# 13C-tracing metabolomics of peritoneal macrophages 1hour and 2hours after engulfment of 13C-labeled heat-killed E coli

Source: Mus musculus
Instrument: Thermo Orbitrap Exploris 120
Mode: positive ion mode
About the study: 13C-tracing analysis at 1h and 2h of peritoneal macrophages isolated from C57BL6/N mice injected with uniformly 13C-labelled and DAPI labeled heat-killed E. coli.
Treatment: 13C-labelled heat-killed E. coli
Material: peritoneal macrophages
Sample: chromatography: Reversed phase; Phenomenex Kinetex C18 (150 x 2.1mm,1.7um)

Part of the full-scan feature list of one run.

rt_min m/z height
3.52 553.390 3.8e5
3.52 531.408 1.5e5
3.52 195.160 6.6e4
3.52 168.132 4.6e4
3.52 125.107 1.8e5
3.52 70.065 1.4e5
3.52 85.040 8.8e4
3.52 139.123 5.0e4
3.52 576.466 4.5e4
3.52 130.098 4.2e4
3.53 202.078 9.0e5
3.53 762.593 4.3e4
3.53 835.603 4.8e4
3.54 112.520 1.1e5
3.54 90.977 8.0e5
3.56 398.842 5.7e4
3.56 821.591 4.1e4
3.57 183.160 6.0e4
3.57 123.092 6.3e4
3.57 237.182 4.8e4
3.57 152.101 4.6e4
3.57 178.134 4.6e4
3.57 180.149 4.6e4
3.58 124.051 6.5e4
3.59 301.075 8.2e4
3.59 243.136 5.9e4
3.59 100.040 4.9e4
3.59 791.577 6.3e4
3.59 814.574 6.0e4
3.59 740.557 5.7e4
3.59 423.252 5.6e4
3.59 840.589 4.2e4
3.59 181.988 4.1e4
3.60 859.603 4.0e4
3.60 224.989 4.2e4
3.61 129.102 5.5e4
3.61 161.082 2.8e5
3.61 430.381 1.0e5
3.62 107.061 2.2e5
3.62 175.098 1.7e5
3.62 218.140 7.3e4
3.62 176.106 7.2e4
3.62 215.104 5.3e4
3.62 193.108 5.2e4
3.62 214.109 4.2e4
3.62 111.092 9.5e5
3.62 153.114 8.3e5
3.62 151.098 6.0e5
3.62 123.079 5.4e5
3.62 140.082 4.3e5
3.62 138.103 4.3e5
3.62 155.129 3.0e5
3.62 140.118 2.7e5
3.62 152.118 2.6e5
3.62 177.113 2.5e5
3.62 169.145 2.2e5
3.62 190.109 1.9e5
3.62 181.145 1.8e5
3.62 98.072 1.7e5
3.62 114.103 1.7e5
3.62 202.109 1.6e5
3.62 167.093 1.5e5
3.62 180.124 1.5e5
3.62 101.108 1.4e5
3.62 154.134 1.3e5
3.62 120.056 1.3e5
3.62 196.156 1.2e5
3.62 115.087 1.2e5
3.62 103.087 1.2e5
3.62 166.097 1.1e5
3.62 233.151 1.0e5
3.62 96.068 1.0e5
3.62 142.134 1.0e5
3.62 429.373 1.0e5
3.62 154.097 9.9e4
3.62 220.156 9.5e4
3.62 165.077 8.4e4
3.62 229.120 8.1e4
3.62 169.108 8.1e4
3.62 222.171 7.6e4
3.62 147.067 6.3e4
3.62 197.103 5.5e4
3.62 156.150 5.3e4
3.62 158.092 5.2e4
3.62 84.056 4.9e4
3.62 689.497 4.7e4
3.62 100.087 4.7e4
3.62 125.082 4.4e4
3.62 162.090 4.3e4
3.63 101.071 1.0e6
3.63 112.087 9.0e5
3.63 163.098 8.8e5
3.63 122.071 6.1e5
3.63 101.035 6.1e5
3.63 165.113 4.7e5
3.63 99.092 4.6e5
3.63 167.129 4.6e5
3.63 136.087 4.4e5
3.63 149.082 3.8e5
3.63 131.082 3.3e5
3.63 129.066 2.9e5
3.63 113.108 2.7e5
3.63 192.124 2.7e5
3.63 179.093 2.7e5
3.63 95.061 2.5e5
3.63 179.129 2.3e5
3.63 125.107 2.3e5
3.63 115.050 2.2e5
3.63 194.140 2.2e5
3.63 74.060 2.2e5
3.63 178.109 2.2e5
3.63 150.103 2.1e5
3.63 109.076 1.8e5
3.63 142.098 1.7e5
3.63 88.076 1.6e5
3.63 206.140 1.5e5
3.63 176.093 1.5e5
3.63 137.082 1.4e5
3.63 139.098 1.3e5
3.63 208.156 1.3e5
3.63 160.074 1.2e5
3.63 170.092 1.1e5
3.63 166.134 1.1e5
3.63 148.087 1.1e5
3.63 189.113 9.8e4
3.63 134.071 9.3e4
3.63 156.077 9.1e4
3.63 164.043 8.9e4
3.63 152.082 8.3e4
3.63 231.135 7.9e4
3.63 108.056 7.6e4
3.63 219.135 7.5e4
3.63 177.077 6.3e4
3.63 117.066 5.9e4
3.63 245.151 5.7e4
3.63 707.500 5.7e4
3.63 127.123 5.7e4
3.63 206.104 5.5e4
3.63 234.171 5.2e4
3.63 182.140 5.2e4
3.63 143.082 5.2e4
3.63 130.134 5.1e4
3.63 156.113 5.0e4
3.63 171.160 5.0e4
3.63 227.104 4.3e4
3.63 207.160 4.3e4
3.63 86.060 4.0e4
3.65 217.120 1.4e5
3.65 164.118 1.0e5
3.65 209.103 8.5e4
3.65 216.125 7.9e4
3.65 235.167 7.9e4
3.65 221.151 7.8e4
3.65 174.077 4.8e4
3.65 557.491 1.3e5
3.65 551.411 5.2e4
3.65 217.105 6.1e4
3.66 726.463 1.4e5
3.66 149.023 5.5e4
3.66 454.293 4.9e4
3.66 391.284 6.4e5
3.66 425.215 3.2e5
3.66 76.271 4.3e4
3.67 76.160 1.1e5
3.67 100.059 6.4e4
3.67 706.496 1.2e5
3.67 727.466 7.1e4
3.67 96.056 6.9e4
3.67 249.182 5.8e4
3.67 688.446 5.0e4
3.68 73.718 6.2e4
3.68 462.852 1.6e5
3.68 78.724 1.3e5
3.68 316.848 1.0e5
3.68 354.895 1.0e5
3.68 721.507 9.9e4
3.68 75.609 8.9e4
3.68 456.839 8.7e4
3.68 598.827 7.9e4
3.68 776.557 7.4e4
3.68 749.537 6.5e4
3.68 230.894 5.1e4
3.68 389.346 4.8e4
3.68 599.538 4.6e4
3.68 164.107 4.3e4
3.69 294.939 9.8e5
3.69 763.606 6.7e5
3.69 687.443 2.6e5
3.69 434.324 1.7e5
3.69 796.523 1.6e5
3.69 422.882 1.3e5
3.69 388.851 1.2e5
3.69 495.300 1.2e5
3.69 518.376 9.9e4
3.69 747.523 9.4e4
3.69 242.848 7.3e4
3.69 394.864 6.9e4
3.69 461.285 6.6e4
3.69 310.835 6.0e4
3.69 780.589 4.6e4
